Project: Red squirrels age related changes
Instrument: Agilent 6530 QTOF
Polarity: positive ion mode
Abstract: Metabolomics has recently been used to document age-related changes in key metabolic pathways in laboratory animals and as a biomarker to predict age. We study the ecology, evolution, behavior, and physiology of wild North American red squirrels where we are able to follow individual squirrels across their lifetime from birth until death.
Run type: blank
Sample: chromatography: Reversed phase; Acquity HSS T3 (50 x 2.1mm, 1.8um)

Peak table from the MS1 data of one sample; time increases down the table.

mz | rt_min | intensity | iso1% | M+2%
301.211 | 22.56 | 5.1e3 | - | -
411.771 | 22.56 | 4.1e3 | - | -
261.220 | 22.56 | 3.8e3 | - | -
746.463 | 22.56 | 3.6e3 | 56 | -
758.466 | 22.56 | 3.6e3 | 52 | -
283.261 | 22.56 | 3.5e3 | - | -
798.530 | 22.56 | 3.2e3 | - | -
269.645 | 22.56 | 3.2e3 | - | -
351.254 | 22.56 | 1.4e4 | - | -
555.368 | 22.56 | 1.0e4 | - | -
440.318 | 22.56 | 9.6e3 | - | -
323.202 | 22.56 | 8.4e3 | - | -
333.153 | 22.56 | 8.1e3 | - | -
688.423 | 22.56 | 7.6e3 | 48 | -
293.664 | 22.56 | 6.3e3 | 31 | -
449.347 | 22.56 | 5.3e3 | - | -
536.393 | 22.56 | 4.6e3 | - | -
556.378 | 22.56 | 4.2e3 | - | -
647.441 | 22.56 | 3.7e3 | - | -
457.323 | 22.56 | 3.5e3 | - | -
349.273 | 22.56 | 3.4e3 | - | -
557.381 | 22.57 | 1.7e4 | - | -
577.402 | 22.57 | 9.1e3 | - | -
305.244 | 22.57 | 8.9e3 | - | -
223.168 | 22.57 | 8.7e3 | - | -
479.350 | 22.57 | 8.0e3 | - | -
666.437 | 22.57 | 6.0e3 | 43 | -
447.342 | 22.57 | 4.8e3 | 40 | -
631.447 | 22.57 | 4.5e3 | - | -
634.460 | 22.57 | 3.7e3 | - | -
627.426 | 22.57 | 3.4e3 | - | -
668.403 | 22.57 | 3.3e3 | 66 | -
576.387 | 22.57 | 3.3e3 | - | -
467.372 | 22.58 | 1.9e4 | 35 | 20
529.348 | 22.58 | 1.1e4 | - | -
453.357 | 22.58 | 3.6e3 | - | -
702.542 | 22.58 | 3.2e3 | - | -
528.345 | 22.59 | 1.6e4 | - | -
420.775 | 22.59 | 8.6e3 | - | -
938.644 | 22.60 | 1.0e4 | 61 | -
984.679 | 22.60 | 4.6e3 | 71 | -
289.650 | 22.60 | 3.0e3 | - | -
549.368 | 22.61 | 9.7e3 | - | -
543.845 | 22.61 | 8.9e3 | - | -
527.376 | 22.61 | 7.7e3 | - | -
964.661 | 22.61 | 5.6e3 | 71 | 58
984.688 | 22.61 | 5.0e3 | 65 | -
619.293 | 22.61 | 3.7e3 | - | -
337.273 | 22.61 | 2.1e4 | - | -
408.775 | 22.61 | 1.5e4 | 51 | -
399.310 | 22.61 | 1.4e4 | - | -
558.366 | 22.61 | 1.1e4 | - | -
417.299 | 22.61 | 1.0e4 | 32 | -
331.225 | 22.61 | 9.3e3 | 21 | -
441.304 | 22.61 | 8.8e3 | 36 | -
297.276 | 22.61 | 7.2e3 | - | -
521.385 | 22.61 | 6.7e3 | - | -
538.406 | 22.61 | 5.0e3 | - | -
614.342 | 22.61 | 5.0e3 | - | -
419.317 | 22.61 | 5.0e3 | - | -
604.316 | 22.61 | 4.6e3 | - | -
359.257 | 22.61 | 4.3e3 | - | -
816.539 | 22.61 | 3.9e3 | 66 | -
395.318 | 22.61 | 3.3e3 | - | -
475.343 | 22.62 | 2.0e4 | 32 | -
650.438 | 22.62 | 2.0e4 | 43 | -
311.153 | 22.62 | 1.5e4 | - | -
494.368 | 22.62 | 1.4e4 | 42 | -
334.206 | 22.62 | 1.2e4 | - | -
255.232 | 22.62 | 1.0e4 | 20 | -
672.421 | 22.62 | 9.1e3 | 47 | 19
350.177 | 22.62 | 6.8e3 | - | -
313.149 | 22.62 | 5.5e3 | - | -
545.359 | 22.62 | 5.4e3 | - | -
309.152 | 22.62 | 4.5e3 | - | -
299.196 | 22.62 | 4.0e3 | - | -
277.214 | 22.62 | 3.5e3 | - | -
700.423 | 22.62 | 3.5e3 | - | -
427.286 | 22.62 | 3.2e3 | - | -
356.174 | 22.62 | 3.1e3 | - | -
237.220 | 22.62 | 3.1e3 | - | -
610.576 | 22.63 | 1.1e4 | 45 | -
335.253 | 22.63 | 9.7e3 | - | -
481.352 | 22.63 | 9.0e3 | - | -
309.237 | 22.63 | 5.2e3 | - | -
339.186 | 22.63 | 5.2e3 | - | -
437.328 | 22.63 | 4.1e3 | - | -
682.412 | 22.63 | 3.7e3 | - | -
678.445 | 22.63 | 3.3e3 | - | -
421.336 | 22.63 | 3.2e3 | - | -
619.439 | 22.64 | 2.0e4 | 42 | -
517.382 | 22.64 | 1.6e4 | - | -
273.666 | 22.64 | 1.3e4 | 40 | -
413.306 | 22.64 | 9.7e3 | - | -
614.473 | 22.64 | 6.1e3 | - | -
477.364 | 22.64 | 5.9e3 | - | -
282.655 | 22.64 | 5.6e3 | 30 | -
501.369 | 22.64 | 5.6e3 | - | -
429.304 | 22.64 | 5.0e3 | - | -
598.374 | 22.64 | 4.7e3 | - | -
400.776 | 22.64 | 4.3e3 | - | -
996.709 | 22.64 | 3.8e3 | - | -
573.391 | 22.64 | 3.7e3 | - | -
299.254 | 22.64 | 3.4e3 | - | -
540.498 | 22.65 | 1.9e4 | 43 | -
663.462 | 22.65 | 1.9e4 | 44 | -
707.490 | 22.65 | 1.4e4 | 43 | 17
633.468 | 22.65 | 1.1e4 | 48 | -
751.515 | 22.65 | 9.0e3 | 48 | -
879.737 | 22.65 | 8.5e3 | 64 | -
631.451 | 22.65 | 8.0e3 | 38 | -
321.242 | 22.65 | 7.5e3 | - | -
795.541 | 22.65 | 7.4e3 | - | -
636.588 | 22.65 | 7.3e3 | - | -
671.572 | 22.65 | 7.2e3 | 55 | -
562.410 | 22.65 | 6.8e3 | - | -
466.334 | 22.65 | 6.7e3 | - | -
701.545 | 22.65 | 6.6e3 | - | -
702.539 | 22.65 | 6.4e3 | - | -
629.438 | 22.65 | 6.0e3 | - | -
453.338 | 22.65 | 5.3e3 | - | -
331.277 | 22.65 | 5.2e3 | - | -
579.412 | 22.65 | 5.1e3 | - | -
369.350 | 22.65 | 4.9e3 | - | -
839.562 | 22.65 | 4.5e3 | 56 | -
615.458 | 22.65 | 4.5e3 | - | -
313.273 | 22.65 | 4.2e3 | - | -
499.343 | 22.65 | 3.5e3 | 52 | -
603.411 | 22.65 | 3.5e3 | - | -
585.400 | 22.65 | 3.1e3 | - | -
184.985 | 22.66 | 2.2e4 | - | -
463.341 | 22.66 | 1.6e4 | - | -
638.408 | 22.66 | 6.1e3 | 49 | -
522.595 | 22.66 | 6.1e3 | 52 | -
635.476 | 22.66 | 5.8e3 | - | -
613.440 | 22.66 | 5.0e3 | - | -
551.369 | 22.66 | 4.7e3 | - | -
718.435 | 22.66 | 4.7e3 | 44 | -
381.210 | 22.66 | 4.5e3 | - | -
676.434 | 22.66 | 3.6e3 | 58 | -
286.230 | 22.66 | 3.5e3 | - | -
589.418 | 22.66 | 3.2e3 | - | -
174.957 | 22.66 | 3.2e3 | - | -
140.995 | 22.66 | 8.1e3 | - | -
535.849 | 22.67 | 3.8e3 | - | -
290.649 | 22.68 | 2.0e4 | 29 | -
311.162 | 22.68 | 1.4e4 | 35 | -
808.031 | 22.68 | 1.2e4 | 102 | -
291.648 | 22.68 | 8.3e3 | - | -
289.649 | 22.68 | 5.8e3 | - | -
551.833 | 22.68 | 4.7e3 | - | -
814.011 | 22.69 | 1.3e4 | 84 | -
548.828 | 22.69 | 4.5e3 | - | -
813.012 | 22.70 | 4.2e3 | 88 | -
312.160 | 22.71 | 5.3e3 | - | -
626.297 | 22.71 | 3.6e3 | - | -
544.845 | 22.71 | 3.5e3 | - | -
810.516 | 22.71 | 3.1e3 | 99 | -
504.308 | 22.72 | 1.3e4 | - | -
522.823 | 22.72 | 3.7e3 | - | -
554.834 | 22.72 | 3.1e3 | - | -
445.783 | 22.72 | 1.2e4 | - | -
619.294 | 22.72 | 9.2e3 | 43 | -
622.410 | 22.72 | 5.6e3 | - | -
399.325 | 22.72 | 5.0e3 | 33 | -
433.782 | 22.73 | 1.6e4 | - | -
638.607 | 22.73 | 8.0e3 | 47 | -
367.197 | 22.73 | 7.7e3 | - | -
385.167 | 22.73 | 6.8e3 | - | -
346.275 | 22.73 | 3.9e3 | - | -
361.169 | 22.74 | 1.8e4 | - | -
343.195 | 22.74 | 1.3e4 | - | -
421.783 | 22.74 | 1.1e4 | - | -
287.237 | 22.74 | 7.2e3 | - | -
986.700 | 22.74 | 5.6e3 | 56 | -
409.330 | 22.74 | 5.3e3 | - | -
327.228 | 22.74 | 3.6e3 | - | -
866.547 | 22.74 | 3.5e3 | - | -
459.807 | 22.74 | 3.5e3 | - | -
357.300 | 22.75 | 1.3e4 | - | -
623.432 | 22.75 | 1.1e4 | 40 | -
385.277 | 22.75 | 1.0e4 | - | -
339.285 | 22.75 | 7.9e3 | - | -
604.313 | 22.75 | 7.4e3 | - | -
299.258 | 22.75 | 4.9e3 | - | -
551.623 | 22.75 | 4.6e3 | - | -
349.218 | 22.75 | 4.5e3 | - | -
808.559 | 22.75 | 4.5e3 | - | -
664.623 | 22.75 | 4.4e3 | 49 | -
675.472 | 22.75 | 4.3e3 | - | -
860.540 | 22.75 | 3.6e3 | 68 | 72
374.327 | 22.75 | 3.5e3 | - | -
221.153 | 22.75 | 3.4e3 | - | -
695.455 | 22.75 | 3.0e3 | - | -
443.316 | 22.76 | 2.1e4 | 31 | -
544.358 | 22.76 | 1.6e4 | - | -
530.367 | 22.76 | 1.6e4 | - | -
501.369 | 22.76 | 1.4e4 | 37 | 108
263.237 | 22.76 | 1.2e4 | 20 | -
363.294 | 22.76 | 9.9e3 | - | -
